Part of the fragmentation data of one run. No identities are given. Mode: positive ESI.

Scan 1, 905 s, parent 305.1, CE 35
        mz     I(rel)
---------------------
     143.1        100
     185.1         13

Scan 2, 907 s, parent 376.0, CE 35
        mz     I(rel)
---------------------
     308.0        100

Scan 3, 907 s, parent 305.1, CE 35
        mz     I(rel)
---------------------
     143.2        100
     185.1         13

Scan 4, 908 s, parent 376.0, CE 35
        mz     I(rel)
---------------------
     308.0        100

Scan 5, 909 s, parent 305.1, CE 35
        mz     I(rel)
---------------------
     143.1        100
     185.1         13
     263.1          2

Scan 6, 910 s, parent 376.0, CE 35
        mz     I(rel)
---------------------
     308.0        100

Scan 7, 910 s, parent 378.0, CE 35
        mz     I(rel)
---------------------
     310.0        100

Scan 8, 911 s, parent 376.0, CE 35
        mz     I(rel)
---------------------
     308.0        100

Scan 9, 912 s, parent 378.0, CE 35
        mz     I(rel)
---------------------
     310.0        100

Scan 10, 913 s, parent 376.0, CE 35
        mz     I(rel)
---------------------
     308.0        100

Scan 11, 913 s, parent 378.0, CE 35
        mz     I(rel)
---------------------
     310.0        100

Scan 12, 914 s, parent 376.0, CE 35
        mz     I(rel)
---------------------
     307.9        100

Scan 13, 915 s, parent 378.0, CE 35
        mz     I(rel)
---------------------
     310.0        100

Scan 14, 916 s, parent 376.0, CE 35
        mz     I(rel)
---------------------
     308.0        100

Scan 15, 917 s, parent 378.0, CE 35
        mz     I(rel)
---------------------
     310.0        100

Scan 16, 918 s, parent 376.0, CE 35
        mz     I(rel)
---------------------
     308.0        100

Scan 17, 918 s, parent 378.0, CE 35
        mz     I(rel)
---------------------
     310.0        100

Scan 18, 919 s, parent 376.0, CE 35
        mz     I(rel)
---------------------
     308.0        100

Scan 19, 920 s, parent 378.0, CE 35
        mz     I(rel)
---------------------
     310.0        100

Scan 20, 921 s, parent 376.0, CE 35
        mz     I(rel)
---------------------
     308.0        100

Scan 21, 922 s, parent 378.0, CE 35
        mz     I(rel)
---------------------
     310.0        100

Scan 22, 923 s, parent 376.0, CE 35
        mz     I(rel)
---------------------
     308.0        100

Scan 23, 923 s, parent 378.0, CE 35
        mz     I(rel)
---------------------
     310.0        100

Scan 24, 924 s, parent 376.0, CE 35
        mz     I(rel)
---------------------
     308.0        100

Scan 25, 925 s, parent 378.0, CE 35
        mz     I(rel)
---------------------
     310.0        100

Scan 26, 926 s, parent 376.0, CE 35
        mz     I(rel)
---------------------
     308.0        100

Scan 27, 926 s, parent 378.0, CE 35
        mz     I(rel)
---------------------
     310.0        100

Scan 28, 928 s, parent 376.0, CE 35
        mz     I(rel)
---------------------
     308.0        100

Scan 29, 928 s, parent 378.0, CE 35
        mz     I(rel)
---------------------
     310.0        100

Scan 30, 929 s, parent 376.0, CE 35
        mz     I(rel)
---------------------
     308.0        100

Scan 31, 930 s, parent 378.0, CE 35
        mz     I(rel)
---------------------
     310.0        100

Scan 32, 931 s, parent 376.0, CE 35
        mz     I(rel)
---------------------
     308.0        100

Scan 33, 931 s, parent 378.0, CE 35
        mz     I(rel)
---------------------
     310.0        100

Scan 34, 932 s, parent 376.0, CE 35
        mz     I(rel)
---------------------
     308.0        100

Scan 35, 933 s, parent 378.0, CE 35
        mz     I(rel)
---------------------
     310.0        100

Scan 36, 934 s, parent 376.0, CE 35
        mz     I(rel)
---------------------
     308.0        100

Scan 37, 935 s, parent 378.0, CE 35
        mz     I(rel)
---------------------
     309.9        100

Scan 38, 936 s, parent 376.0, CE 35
        mz     I(rel)
---------------------
     307.9        100

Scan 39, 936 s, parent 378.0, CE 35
        mz     I(rel)
---------------------
     310.0        100

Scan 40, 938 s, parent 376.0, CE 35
        mz     I(rel)
---------------------
     308.0        100

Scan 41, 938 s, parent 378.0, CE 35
        mz     I(rel)
---------------------
     309.9        100

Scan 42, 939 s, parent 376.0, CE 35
        mz     I(rel)
---------------------
     307.9        100

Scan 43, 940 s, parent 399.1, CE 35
        mz     I(rel)
---------------------
     185.1         16
     237.1         51
     351.2        100
     374.5          3
     381.1         14
     384.2          6

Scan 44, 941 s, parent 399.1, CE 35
        mz     I(rel)
---------------------
     185.1         12
     203.0          2
     237.1         49
     351.2        100
     374.8          4
     381.1         15
     384.1         11

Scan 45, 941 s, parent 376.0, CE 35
        mz     I(rel)
---------------------
     308.0        100

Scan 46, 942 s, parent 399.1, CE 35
        mz     I(rel)
---------------------
     185.0         10
     203.1          3
     237.1         52
     279.1          2
     351.2        100
     374.6          3
     381.2         14
     384.2          4

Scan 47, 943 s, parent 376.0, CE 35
        mz     I(rel)
---------------------
     308.0        100

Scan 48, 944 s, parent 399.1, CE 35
        mz     I(rel)
---------------------
     185.0         11
     203.1          2
     237.2         45
     331.0          2
     351.2        100
     381.1          9
     384.1          4

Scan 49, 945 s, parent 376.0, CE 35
        mz     I(rel)
---------------------
     308.0        100

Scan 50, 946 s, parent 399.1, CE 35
        mz     I(rel)
---------------------
     185.1          9
     203.2          3
     237.1         49
     351.2        100
     374.5          7
     381.1         14
     384.1          3

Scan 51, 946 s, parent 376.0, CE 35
        mz     I(rel)
---------------------
     308.0        100

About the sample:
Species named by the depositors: Hevea brasiliensis
Instrument: LTQ-FT (Thermo Fisher Scientific)
Run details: isolate: KDRI2022_MSR1_SSP002; organism: Hevea brasiliensis; tissue: leaf
Title: Hevea brasiliensis leaf metabolite analysis
